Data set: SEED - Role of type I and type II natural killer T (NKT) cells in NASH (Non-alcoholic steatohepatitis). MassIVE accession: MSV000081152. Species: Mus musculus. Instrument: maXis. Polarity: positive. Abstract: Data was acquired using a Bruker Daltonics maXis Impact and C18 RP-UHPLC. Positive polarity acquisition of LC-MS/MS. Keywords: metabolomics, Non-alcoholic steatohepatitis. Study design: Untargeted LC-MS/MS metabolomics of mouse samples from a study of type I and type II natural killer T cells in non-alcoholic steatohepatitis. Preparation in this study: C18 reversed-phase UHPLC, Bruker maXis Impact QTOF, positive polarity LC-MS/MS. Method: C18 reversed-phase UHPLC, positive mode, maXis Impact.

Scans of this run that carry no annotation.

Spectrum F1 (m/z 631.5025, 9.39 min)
631.5026:35 334.2477:13 333.2472:100 322.2473:11 321.2463:52 226.9514:5 90.9793:7

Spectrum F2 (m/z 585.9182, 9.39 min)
583.3788:34 582.8845:23 582.3764:27 157.1274:100

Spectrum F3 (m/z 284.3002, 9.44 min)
284.3008:100 266.2913:9 228.8962:5 210.8842:6 139.1360:5 126.9689:7 84.0816:12 70.0709:6

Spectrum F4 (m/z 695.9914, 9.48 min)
675.9709:13 233.1768:27 226.9520:12 216.9263:15 203.1321:26 117.0942:13 87.0458:100

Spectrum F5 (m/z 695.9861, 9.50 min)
693.5040:7 675.9678:8 675.4640:16 417.2516:13 261.1769:17 233.1819:9 203.1305:28 200.1229:7 184.8920:8 175.1373:11 145.0853:16 117.0936:25 115.0770:7 87.0461:100

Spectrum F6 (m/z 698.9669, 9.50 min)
698.9658:100 676.4648:3 675.9568:4 675.4607:8 533.3405:2 515.3306:2 475.2998:3 399.2337:3 341.1964:4 261.1736:2 203.1310:7 200.1230:2 87.0462:36 81.0335:3

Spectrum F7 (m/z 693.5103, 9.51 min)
691.4809:17 690.4538:11 591.3755:7 475.2912:7 417.2542:7 261.1732:7 204.1383:7 203.1324:23 200.1259:6 175.1374:11 145.0868:11 117.0944:13 99.0833:7 87.0456:100

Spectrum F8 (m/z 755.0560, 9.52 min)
505.3405:27 447.3027:49 389.2581:38 233.1801:51 186.1262:32 175.1364:70 157.1267:32 117.0932:100

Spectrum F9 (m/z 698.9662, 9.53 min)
698.9669:100 676.4549:2 675.9639:5 675.4648:7 475.2999:3 417.2479:4 341.1962:3 261.1720:3 226.9565:2 203.1320:6 200.1252:3 145.0868:3 87.0461:31 81.0344:2

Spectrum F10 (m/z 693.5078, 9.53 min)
691.4764:12 675.4618:7 573.3733:4 533.3426:7 399.2372:4 261.1754:7 233.1804:7 226.9540:7 203.1313:23 175.1363:10 145.0904:7 117.0941:15 87.0461:100 81.0341:7

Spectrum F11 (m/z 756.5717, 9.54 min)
756.5740:100 576.5175:1 563.3710:1 447.3053:1 226.9563:1 186.1277:1 175.1362:1 157.1060:1 117.0916:3 115.0800:1 87.0460:1

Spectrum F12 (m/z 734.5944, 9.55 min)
698.9674:8 698.4662:15 573.5425:14 572.5343:51 556.5373:10 555.5282:46 554.5253:100 537.5184:8 536.5156:25 300.2955:32 283.2874:11 282.2851:97 272.2643:10 264.2746:29

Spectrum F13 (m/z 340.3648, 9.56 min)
340.3656:100 88.0769:13

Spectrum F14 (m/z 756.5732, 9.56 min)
756.5740:100 505.3380:3 447.3076:2 389.2650:3

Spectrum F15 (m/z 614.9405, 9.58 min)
613.4330:25 612.4033:40 611.8993:100 611.4047:53 594.4214:25 216.9232:25 158.9660:21 157.1247:90 87.0440:55

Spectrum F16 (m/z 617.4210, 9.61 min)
617.4203:100 615.5895:9 597.4156:4 594.9202:4 594.4197:8 558.0280:9 540.0172:17 477.9963:7 476.0029:5 455.9908:4 158.1259:4 157.1254:11 115.0773:4 87.0469:4

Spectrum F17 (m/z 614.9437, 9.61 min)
613.4058:20 612.4041:45 611.9004:56 611.4038:34 362.8351:18 215.1641:17 157.1236:100 115.0783:17 99.0831:28

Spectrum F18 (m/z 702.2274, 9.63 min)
699.4726:38 698.9661:63 698.4652:22 429.0959:18 371.1082:27 360.0365:15 359.0334:46 357.0743:28 356.0782:34 355.0770:100 299.0680:64 285.0151:32 225.0474:23 223.0678:57

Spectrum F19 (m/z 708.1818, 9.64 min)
708.1841:100 706.5005:33 706.1660:23 705.5143:9 705.4617:10 430.8564:8 358.0779:12 357.0848:14 356.0809:9 355.0773:8 302.0633:8 300.0740:8 225.0416:10

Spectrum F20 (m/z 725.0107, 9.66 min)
704.9996:7 704.4859:25 533.3532:8 417.2584:8 261.1744:8 203.1323:23 200.1240:11 175.1370:11 145.0872:18 117.0935:14 115.0765:7 88.0499:9 87.0459:100 81.0344:9

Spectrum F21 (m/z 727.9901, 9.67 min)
727.9908:100 725.8353:6 725.5012:6 725.1590:13 724.8323:14 704.9944:6 704.4883:5 417.2567:6 319.2171:4 203.1309:13 200.1246:5 145.0877:5 87.0465:32 81.0343:5

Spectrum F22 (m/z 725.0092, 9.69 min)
704.9814:9 704.4872:13 649.4274:6 475.2990:6 417.2553:6 341.1981:8 261.1733:9 203.1331:25 200.1252:7 175.1355:12 157.1272:6 145.0883:12 117.0933:15 87.0457:100

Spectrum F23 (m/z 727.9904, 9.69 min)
727.9911:100 725.8409:6 725.5038:6 725.1694:7 724.8252:8 704.4891:3 417.2560:6 261.1758:2 226.9585:2 203.1311:6 200.1272:4 145.0909:2 117.0930:2 87.0455:36

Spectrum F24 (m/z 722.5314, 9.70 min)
533.3380:8 475.3060:7 457.2837:7 417.2534:14 261.1747:17 203.1322:39 200.1246:8 175.1341:12 145.0884:10 117.0935:22 99.0812:7 88.0492:7 87.0455:100 81.0329:10

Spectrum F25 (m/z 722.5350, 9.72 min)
704.4883:9 649.4303:7 557.5438:10 540.5340:10 539.5349:23 475.3043:9 341.2009:7 319.2198:7 203.1316:28 200.1262:14 175.1340:7 145.0901:15 117.0932:15 87.0461:100

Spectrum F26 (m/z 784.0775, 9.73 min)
621.4315:54 563.3856:36 505.3401:50 448.3060:32 447.3007:57 389.2653:48 233.1802:44 215.1490:29 186.1263:32 175.1390:100 157.1262:35 157.1056:38 117.0949:80 87.0466:52

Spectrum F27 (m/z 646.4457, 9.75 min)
646.4437:100 623.9411:4 623.4403:5 429.2923:6 158.9688:5 157.1272:13

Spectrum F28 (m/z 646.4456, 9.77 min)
646.4468:100 643.4603:3 623.9385:4 623.4360:6 216.9291:2 215.1714:2 157.1267:13 115.0789:3 99.0853:3 87.0456:3

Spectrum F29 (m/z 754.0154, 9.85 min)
733.9979:6 733.4951:6 591.3763:5 533.3303:5 417.2465:6 261.1702:12 233.1749:10 203.1267:38 200.1222:15 175.1353:6 145.0866:15 117.0934:10 88.0507:9 87.0438:100

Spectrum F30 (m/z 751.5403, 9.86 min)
748.4827:6 591.3681:5 568.5283:6 475.2877:5 417.2428:7 359.2047:6 341.1898:6 319.2090:6 261.1688:11 203.1276:26 200.1222:11 175.1311:6 117.0890:14 87.0440:100

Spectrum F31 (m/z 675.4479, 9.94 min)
675.4469:100 652.4533:4 371.2366:4 226.9519:3 157.1222:13 99.0802:6

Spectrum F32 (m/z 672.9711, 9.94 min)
670.9451:11 670.4312:41 669.9272:77 669.4336:100 652.4446:19 357.2793:15 177.1169:14 157.1223:63 99.0789:17 87.0424:18

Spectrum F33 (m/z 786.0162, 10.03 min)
786.0146:100 784.2048:4 783.8704:4 783.5333:8 783.1960:3 783.0396:3 475.2855:2 341.2069:2 261.1691:3 233.1749:2 203.1260:9 200.1220:8 145.0842:3 87.0442:22

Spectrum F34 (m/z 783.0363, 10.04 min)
762.5165:7 417.2433:5 341.1889:6 319.2104:7 261.1687:10 233.1735:6 229.1412:5 226.9530:5 203.1271:25 200.1203:9 175.1349:10 145.0855:12 117.0902:17 87.0440:100

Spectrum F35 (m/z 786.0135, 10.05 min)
786.0150:100 784.2072:3 784.0355:2 783.8701:2 783.5311:3 762.5094:3 417.2438:3 341.1943:3 261.1690:2 229.1415:2 203.1255:6 200.1203:3 145.0851:3 87.0438:27

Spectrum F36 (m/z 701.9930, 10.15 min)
699.9631:33 699.4589:43 698.9575:87 698.4543:60 681.9730:14 681.4639:28 429.2975:17 226.9508:38 215.1659:16 158.9648:14 157.1224:100 117.0905:14 115.0740:13 99.0814:21

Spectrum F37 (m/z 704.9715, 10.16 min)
704.9728:100 681.9750:3 681.4662:9 429.3400:3 429.2770:3 417.2531:3 371.2358:6 353.2228:3 226.9507:18 158.9643:5 157.1216:15 99.0798:6 87.0447:4

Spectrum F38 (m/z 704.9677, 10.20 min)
704.9719:100 681.4589:8 669.4265:6 371.2481:10 362.9375:7 355.0722:6 226.9497:34 215.1618:6 162.9982:6 158.9656:9 157.1221:26 99.0803:12

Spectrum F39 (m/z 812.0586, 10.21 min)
812.0540:15 791.5380:6 475.2890:7 341.1925:8 319.2080:8 261.1700:13 233.1759:11 229.1402:10 203.1274:44 200.1200:18 175.1321:15 145.0840:9 117.0903:7 87.0434:100

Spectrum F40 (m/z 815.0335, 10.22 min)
815.0361:100 813.0609:2 812.5626:3 791.5403:3 475.2857:2 417.2406:2 341.1975:2 261.1674:5 229.1402:3 203.1284:11 200.1209:5 145.0851:3 117.0921:2 87.0445:25

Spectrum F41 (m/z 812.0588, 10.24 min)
812.0651:5 791.5390:5 533.3284:5 417.2438:7 319.2107:8 261.1691:13 233.1732:6 203.1273:31 200.1223:16 175.1340:9 157.1212:5 145.0843:10 117.0906:16 87.0443:100

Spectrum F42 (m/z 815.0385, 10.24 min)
815.0354:100 812.5549:2 812.0569:3 792.0424:2 791.5294:2 417.2437:2 341.1917:2 319.2103:2 261.1685:4 229.1428:3 203.1282:8 200.1212:6 145.0844:3 87.0437:23

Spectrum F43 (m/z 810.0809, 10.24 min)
533.3321:6 475.2914:6 417.2441:9 319.2100:7 261.1680:7 258.1631:6 229.1401:6 203.1279:36 200.1236:10 175.1322:9 145.0860:14 117.0909:17 99.0798:8 87.0440:100

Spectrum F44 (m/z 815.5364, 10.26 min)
815.5405:100 813.0433:3 812.5528:4 791.5353:5 707.4524:3 649.4146:3 533.3266:4 417.2471:3 261.1695:6 255.1537:3 203.1280:13 200.1194:5 145.0841:3 87.0442:51

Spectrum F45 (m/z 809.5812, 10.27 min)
765.4990:9 591.3766:7 417.2459:12 319.2116:12 261.1704:10 233.1738:5 204.1300:7 203.1290:29 200.1214:17 175.1310:8 145.0861:12 117.0894:15 115.0748:6 87.0441:100

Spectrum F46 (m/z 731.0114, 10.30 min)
729.4690:14 729.1506:11 728.9757:27 728.4699:50 727.9739:64 727.4756:100 273.2061:11 226.9530:23 216.9223:12 203.1235:11 175.1328:10 157.1219:53 117.0891:9 87.0428:13

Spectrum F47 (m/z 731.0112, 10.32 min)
728.9771:14 728.4773:60 727.9752:100 727.4690:86 710.4776:14 698.9577:12 429.2884:12 226.9516:20 215.1640:20 206.1398:17 177.1194:18 157.1223:97 99.0831:32 87.0419:14

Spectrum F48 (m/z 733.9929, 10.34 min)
733.9938:100 711.4827:3 710.9927:6 710.4839:6 487.3148:3 226.9526:8 215.1638:7 158.9633:7 158.1238:3 157.1221:15 117.0913:4 99.0804:6 90.9775:4 87.0453:3

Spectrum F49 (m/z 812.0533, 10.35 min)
792.0322:18 733.9955:17 243.9432:17 226.9496:20 216.9219:16 203.1273:47 200.1221:43 175.1321:36 145.0889:22 87.0445:100

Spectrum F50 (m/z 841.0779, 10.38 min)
841.0764:17 820.5640:6 417.2461:8 319.2146:5 261.1684:15 233.1730:10 229.1431:12 226.9558:8 204.1335:7 203.1268:43 200.1243:27 145.0850:16 117.0890:9 87.0436:100

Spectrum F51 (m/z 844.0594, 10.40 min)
844.0597:100 842.0724:2 841.9180:3 841.5784:5 841.0800:2 765.5019:2 341.1954:2 319.2098:2 261.1689:3 258.1614:2 229.1453:2 203.1284:7 200.1215:6 87.0439:18

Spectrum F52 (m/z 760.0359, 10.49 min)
757.9962:30 757.5001:43 756.9959:89 756.4938:100 740.0164:8 699.4838:13 233.1729:9 226.9528:22 216.9218:30 215.1624:17 158.9617:8 157.1229:30 115.0777:13 99.0804:13

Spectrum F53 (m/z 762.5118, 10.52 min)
762.5135:100 760.5505:3 744.8276:2 744.4847:3 744.1562:2 739.5121:3 471.3357:4 371.2366:4 235.1506:3 226.9501:5 216.9255:4 215.1632:5 157.1216:20 99.0835:3

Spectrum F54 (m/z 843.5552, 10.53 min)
843.5558:100 841.9188:11 841.5767:9 841.2305:5 841.0771:3 763.0102:4 471.3415:6 417.2494:4 261.1656:3 226.9480:3 203.1279:5 200.1240:5 117.0912:4 87.0444:24

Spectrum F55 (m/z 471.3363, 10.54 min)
471.3299:100 411.3180:4 216.9239:7 104.9917:28 80.9482:5

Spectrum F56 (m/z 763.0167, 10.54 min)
763.0122:100 760.5375:4 744.8283:5 744.4966:4 744.1539:3 739.4979:3 471.3430:4 226.9539:8 216.9277:4 206.1370:5 158.9624:4 158.1268:4 157.1221:16 99.0797:6

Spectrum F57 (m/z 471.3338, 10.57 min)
471.3279:100 469.3782:6 104.9942:4 90.9774:6 80.9456:5

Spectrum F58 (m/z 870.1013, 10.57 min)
870.0965:22 649.4050:9 417.2461:9 261.1680:20 233.1753:11 229.1438:10 226.9514:18 203.1276:51 200.1213:32 175.1333:12 157.1240:11 145.0844:16 117.0907:15 87.0439:100

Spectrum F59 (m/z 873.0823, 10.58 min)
873.0794:100 871.1053:2 870.6000:5 870.0966:4 417.2435:2 319.2138:2 261.1688:5 229.1463:2 216.9241:2 203.1285:9 200.1220:3 145.0867:4 87.0439:19 81.0320:3

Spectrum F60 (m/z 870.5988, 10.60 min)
870.6008:19 707.4533:7 359.2036:7 319.2083:14 261.1703:17 233.1742:9 229.1449:11 226.9495:8 203.1270:44 200.1214:20 175.1347:8 145.0861:10 117.0907:16 87.0441:100

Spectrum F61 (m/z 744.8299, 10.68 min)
744.8341:100 729.1720:7 496.3244:7 258.1668:7 229.1397:10 226.9507:7 216.9221:7 203.1269:16 200.1209:9 175.1329:9 157.1042:6 117.0881:8 99.0779:8 87.0444:27

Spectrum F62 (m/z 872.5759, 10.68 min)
872.5753:100 870.6111:4 870.0929:6 791.5450:3 261.1672:8 229.1469:2 226.9495:6 203.1278:10 200.1219:6 145.0859:3 87.0445:24 81.0303:2

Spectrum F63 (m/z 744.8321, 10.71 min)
744.8349:100 742.5012:9 741.9915:6 737.4994:5 728.8156:5 510.3311:5 505.3347:6 351.2271:6 233.1734:7 216.9238:10 203.1263:9 200.1196:6 117.0885:6 87.0436:15

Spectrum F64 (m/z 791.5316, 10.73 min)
791.5336:100 789.5518:3 768.5410:3 295.1905:3 226.9530:6 216.9243:9 215.1633:5 206.1397:5 177.1193:4 158.9616:3 157.1234:14 99.0805:6 87.0431:5 80.9483:4

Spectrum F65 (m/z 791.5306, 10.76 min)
791.5304:100 789.5389:5 744.8066:3 486.3664:3 352.8988:4 226.9507:8 216.9233:5 215.1618:3 203.1285:3 177.1227:3 158.1272:3 157.1211:20 117.0902:3 87.0442:3

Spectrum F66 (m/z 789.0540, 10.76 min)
787.5302:20 787.0266:23 786.5213:52 786.0171:90 785.5159:100 768.5227:11 233.1727:12 226.9523:38 216.9216:14 215.1667:16 206.1389:13 157.1215:46 117.0901:13 99.0816:25

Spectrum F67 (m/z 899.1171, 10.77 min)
899.1225:19 823.5361:7 765.4869:8 430.9075:7 261.1671:12 233.1739:8 226.9494:15 203.1267:45 200.1250:12 175.1343:11 157.1224:9 145.0856:16 87.0444:100 81.0316:16

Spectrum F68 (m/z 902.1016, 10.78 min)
902.1001:100 899.6194:5 899.1161:4 765.4932:3 319.2078:2 261.1669:4 258.1618:4 229.1430:4 226.9514:3 203.1262:7 200.1220:4 145.0861:2 87.0445:21 81.0312:2

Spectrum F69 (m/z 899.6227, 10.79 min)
899.6181:28 319.2090:13 261.1709:18 258.1656:10 233.1747:11 229.1422:9 204.1283:9 203.1266:33 200.1215:37 175.1330:8 157.1223:9 117.0911:30 99.0783:11 87.0438:100

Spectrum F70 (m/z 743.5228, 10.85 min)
741.4822:35 583.3878:45 505.3338:36 447.2894:59 438.2899:39 409.2648:40 389.2483:47 226.9535:58 218.9201:42 216.9206:40 200.1208:61 186.1229:59 175.1330:34 87.0438:100

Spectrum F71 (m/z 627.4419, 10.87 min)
625.4844:29 625.3994:44 621.4146:65 563.3776:43 505.3314:35 447.2845:47 389.2454:40 342.2255:23 331.2029:26 226.9492:100 216.9248:53 175.1326:33 158.9631:89 117.0923:31

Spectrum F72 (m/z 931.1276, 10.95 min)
931.1223:100 929.1435:5 928.6452:7 680.4658:4 621.4163:6 563.3750:5 309.2772:14 283.2658:6 261.1724:5 226.9496:6 203.1259:7 200.1212:8 117.0905:6 87.0442:24

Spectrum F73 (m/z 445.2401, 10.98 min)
445.2404:100 443.3318:22 400.2382:7 399.2375:27 341.1873:7 199.0729:10 158.9636:6 107.9657:7 90.9766:10

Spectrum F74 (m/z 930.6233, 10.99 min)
930.6213:100 928.6370:12 928.1355:7 352.8988:4 310.2831:3 309.2786:6 229.1438:6 226.9530:6 203.1270:12 200.1201:7 175.1335:5 145.0870:5 88.0480:3 87.0444:28

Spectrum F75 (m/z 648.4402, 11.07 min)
648.4418:100 646.9347:12 646.4299:26 563.3808:6 505.3362:5 467.3029:6 409.2607:5 380.2462:5 291.2152:5 226.9506:10 218.9135:5 216.9215:13 206.8939:5 158.9632:7

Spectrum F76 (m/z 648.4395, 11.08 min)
648.4397:100 646.9286:16 646.4303:20 621.4147:4 563.3693:4 467.3051:6 447.2924:7 389.2530:5 380.2456:9 226.9499:8 216.9214:8 175.1344:5 158.9634:11 90.9757:6

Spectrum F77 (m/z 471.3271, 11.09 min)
471.3277:100 90.9766:4

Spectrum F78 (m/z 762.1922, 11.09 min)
748.5112:20 475.2874:29 417.2409:16 258.1658:18 229.1412:18 226.9498:100 218.9198:16 216.9205:20 203.1279:42 200.1208:33 158.9650:22 117.0920:20 90.9751:20 87.0438:66

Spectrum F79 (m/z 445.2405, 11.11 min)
445.2407:100 443.3318:17 400.2431:5 399.2360:14 341.1952:11 199.0714:5 158.9637:8 107.9680:7 90.9781:8

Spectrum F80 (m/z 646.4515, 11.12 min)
632.4680:66 621.4119:71 563.3657:45 505.3279:56 467.3113:90 447.2942:75 389.2502:93 380.2484:100 313.1957:54 216.9219:96 186.1236:79 175.1304:58 158.9615:62 117.0906:68

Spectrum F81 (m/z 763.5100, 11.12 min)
763.5084:100 748.5160:7 417.2434:6 394.2462:10 341.1897:8 261.1671:9 226.9530:34 216.9241:18 203.1314:12 200.1215:11 175.1358:8 158.9644:9 117.0903:6 87.0439:33

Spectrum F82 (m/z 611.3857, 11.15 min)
611.3885:100 310.3100:5 87.0467:10

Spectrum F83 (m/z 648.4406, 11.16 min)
648.4410:100 646.9289:4 646.4260:5 621.4166:5 563.3795:3 505.3333:4 467.3073:3 447.2949:6 409.2700:4 389.2499:4 380.2473:4 233.1741:3 216.9229:3 117.0902:4

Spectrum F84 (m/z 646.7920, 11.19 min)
621.4249:64 563.3804:97 505.3318:64 447.2896:100 438.7904:37 438.2892:60 409.2684:40 389.2532:84 380.7494:42 380.2462:46 313.1978:43 186.1232:39 117.0907:46 87.0443:50

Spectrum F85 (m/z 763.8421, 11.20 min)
763.8458:100 748.5101:4 748.1617:4 727.4653:5 475.2834:5 417.2479:4 229.1409:12 226.9519:25 216.9204:5 203.1282:10 200.1213:10 158.9629:8 87.0443:23 81.0320:4

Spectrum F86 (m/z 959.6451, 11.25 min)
959.6422:100 957.9875:14 957.6552:18 957.1534:8 310.2797:9 309.2783:31 307.2645:7 283.2654:7 233.1783:5 226.9521:10 203.1280:8 200.1206:6 117.0910:5 87.0442:23

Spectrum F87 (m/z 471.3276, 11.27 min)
471.3284:100 135.0025:5 90.9754:6

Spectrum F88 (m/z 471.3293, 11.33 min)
471.3284:100 135.0034:4

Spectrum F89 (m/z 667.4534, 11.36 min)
667.4532:100 652.4401:4 648.4394:5 648.1022:5 563.3790:4 505.3268:6 467.8134:4 438.2964:4 389.2510:7 351.2217:5 226.9518:45 158.9635:32 90.9768:12 87.0448:9

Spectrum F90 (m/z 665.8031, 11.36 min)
663.4634:11 505.3336:6 447.2969:7 438.2883:9 409.2628:11 371.2372:6 362.9258:8 244.1662:6 226.9523:100 158.9631:39 157.1024:10 117.0884:7 90.9762:13 87.0440:22

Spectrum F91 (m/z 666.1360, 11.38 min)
663.4278:9 651.7787:9 621.4232:9 496.8340:9 467.3139:14 447.2966:9 409.2631:13 380.2446:9 226.9519:100 175.1357:9 158.9641:52 117.0911:16 90.9772:19 87.0434:25
